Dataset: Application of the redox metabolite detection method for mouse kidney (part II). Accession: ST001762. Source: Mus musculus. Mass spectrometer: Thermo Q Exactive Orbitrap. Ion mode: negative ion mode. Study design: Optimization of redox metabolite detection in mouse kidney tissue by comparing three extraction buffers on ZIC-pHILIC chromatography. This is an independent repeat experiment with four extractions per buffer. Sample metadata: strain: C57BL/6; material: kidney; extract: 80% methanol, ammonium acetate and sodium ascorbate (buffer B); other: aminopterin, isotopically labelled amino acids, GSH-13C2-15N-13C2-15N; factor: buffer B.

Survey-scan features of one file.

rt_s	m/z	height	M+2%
478	222.098	8.7e5	-
478	135.023	7.1e5	-
479	135.035	2.1e6	-
479	135.034	1.9e6	-
479	157.123	1.1e6	-
479	296.135	6.0e5	-
481	271.067	5.0e6	3
481	96.970	4.8e6	-
481	98.967	1.8e6	-
481	75.009	1.8e6	-
481	192.988	1.3e6	-
481	239.004	1.1e6	-
481	351.008	4.4e5	-
482	135.030	3.2e8	1
482	280.056	4.2e6	-
484	89.024	9.1e5	-
485	278.057	1.1e7	-
485	279.053	4.5e7	-
485	293.049	7.2e6	-
485	313.023	2.6e6	-
485	281.057	9.9e5	-
485	117.019	9.1e5	-
485	383.114	5.9e5	-
487	245.043	1.3e6	-
487	451.068	7.5e5	-
490	135.036	1.3e6	-
490	135.034	9.2e5	-
491	143.108	1.2e6	-
491	157.012	8.7e5	-
493	285.536	4.9e5	-
494	572.081	1.3e6	7
496	100.986	9.6e5	-
496	325.095	5.7e5	-
496	334.992	5.7e5	-
499	308.995	5.6e5	-
502	181.072	2.3e6	-
506	172.958	9.6e5	-
506	100.986	9.3e5	-
509	239.115	6.9e5	-
511	94.981	6.6e6	-
512	155.994	5.6e5	-
514	113.024	9.0e5	-
514	315.093	4.7e5	-
515	71.014	9.0e5	-
518	139.985	4.9e5	-
520	113.024	1.2e6	-
523	195.051	9.4e6	1
523	215.033	3.5e6	32
523	163.073	8.4e5	-
524	94.981	6.8e6	-
524	298.114	1.8e6	-
524	118.051	1.7e6	-
524	71.014	1.4e6	-
524	101.024	9.3e5	-
526	165.041	9.6e5	-
526	161.046	6.6e5	-
526	303.125	4.8e5	-
527	89.024	2.3e6	-
527	664.119	7.7e5	7
527	359.120	6.4e5	-
527	143.035	5.8e5	-
527	88.040	5.3e5	-
529	179.056	2.3e6	-
529	113.024	1.5e6	-
529	101.024	9.2e5	-
529	242.052	5.7e5	-
529	119.035	5.1e5	-
530	154.062	5.6e6	-
530	163.073	1.7e6	-
530	334.126	8.5e5	3
530	283.030	5.8e5	-
532	88.040	1.8e6	-
532	130.062	1.7e6	-
533	310.126	9.7e5	2
533	367.106	4.3e6	4
533	126.003	1.3e6	-
533	366.109	1.1e6	-
533	323.079	6.8e5	-
535	304.071	2.1e6	5
535	192.988	7.9e5	-
536	175.025	9.1e6	-
536	88.040	2.1e6	-
536	130.062	1.8e6	-
536	382.551	9.5e5	-
536	254.698	8.9e5	-
536	174.017	5.0e5	-
536	766.113	4.6e5	-
537	387.165	1.2e6	-
537	143.108	1.1e6	-
537	328.117	5.7e5	-
539	436.159	5.2e5	-
540	428.110	9.3e5	5
540	226.049	8.4e5	-
540	242.080	8.1e5	-
542	318.096	4.2e7	2
542	171.006	2.9e7	-
542	94.981	7.3e6	-
542	256.095	6.0e6	-
542	197.022	4.5e6	-
542	125.018	1.3e6	-
542	603.159	9.0e5	-
542	382.114	6.9e5	-
542	124.002	4.9e5	-
542	368.038	4.5e5	-
543	228.081	5.0e5	-
543	78.959	4.8e5	-
543	115.023	4.5e5	-
545	346.056	3.8e7	2
545	381.110	6.8e6	-
545	471.071	3.6e6	4
545	362.037	3.5e6	3
545	300.039	1.2e6	7
545	176.028	6.5e5	-
545	124.002	6.4e5	-
545	95.980	4.7e5	-
546	186.004	2.2e7	1
546	125.007	8.5e5	-
546	506.125	5.5e5	-
546	373.016	5.1e5	-
548	114.020	9.5e6	-
548	94.981	7.0e6	-
548	533.067	5.1e5	-
549	311.019	7.3e5	1
549	124.007	9.5e7	5
549	249.022	4.6e6	11
552	115.076	6.4e5	-
552	121.029	6.3e5	-
552	79.957	5.1e5	-
552	499.051	4.9e5	15
552	164.000	4.9e5	-
555	787.121	6.5e5	9
556	145.062	8.9e6	1
558	271.004	1.9e6	-
559	662.104	6.7e6	6
559	540.053	2.9e6	5
559	135.030	2.0e6	-
559	249.055	9.7e5	6
559	188.056	4.8e5	-
561	195.051	2.0e6	-
561	116.928	7.9e5	-
562	297.973	4.9e5	-
564	131.046	5.2e5	-
565	431.091	1.0e6	8
567	172.958	7.4e5	-
568	116.928	1.5e6	-
570	350.041	4.7e5	-
571	100.986	8.6e5	-
573	306.077	3.9e7	4
573	328.059	2.1e6	-
573	152.535	1.7e6	-
573	128.035	1.7e6	-
573	143.108	1.0e6	-
573	406.002	5.7e5	6
576	321.130	4.9e5	-
577	91.022	8.9e5	-
579	110.985	7.0e5	-
579	121.029	6.6e5	-
580	174.041	3.0e6	-
580	116.928	1.9e6	-
580	168.028	1.8e6	-
580	152.060	8.4e5	-
580	337.063	6.2e5	-
582	146.046	7.1e7	1
582	128.035	4.9e6	-
582	102.056	2.2e6	-
582	315.081	2.0e6	2
582	135.030	1.6e6	-
582	183.971	1.4e6	-
582	165.019	9.1e5	-
582	383.084	7.6e5	4
582	201.981	5.9e5	-
582	84.009	5.7e5	-
583	245.971	1.7e6	-
583	307.115	8.5e5	4
583	90.971	4.8e5	-
585	74.025	8.1e5	-
586	214.049	1.8e7	1
586	301.065	6.0e5	-
588	236.030	5.8e5	-
589	558.066	1.6e6	-
589	96.970	1.4e6	-
592	132.030	2.9e7	1
592	244.059	2.6e6	-
592	182.059	1.6e6	-
592	143.108	1.0e6	-
592	137.041	1.0e6	-
592	287.050	6.2e5	-
592	117.019	4.9e5	-
593	304.068	4.4e5	-
594	154.012	8.2e5	-
594	115.004	5.2e5	-
595	175.025	8.9e5	-
596	304.044	5.6e5	-
596	171.006	1.2e7	-
596	270.932	8.1e5	-
598	94.981	7.1e6	-
598	229.012	1.1e6	-
598	191.020	1.1e6	-
598	192.988	5.5e5	-
599	116.929	5.8e6	-
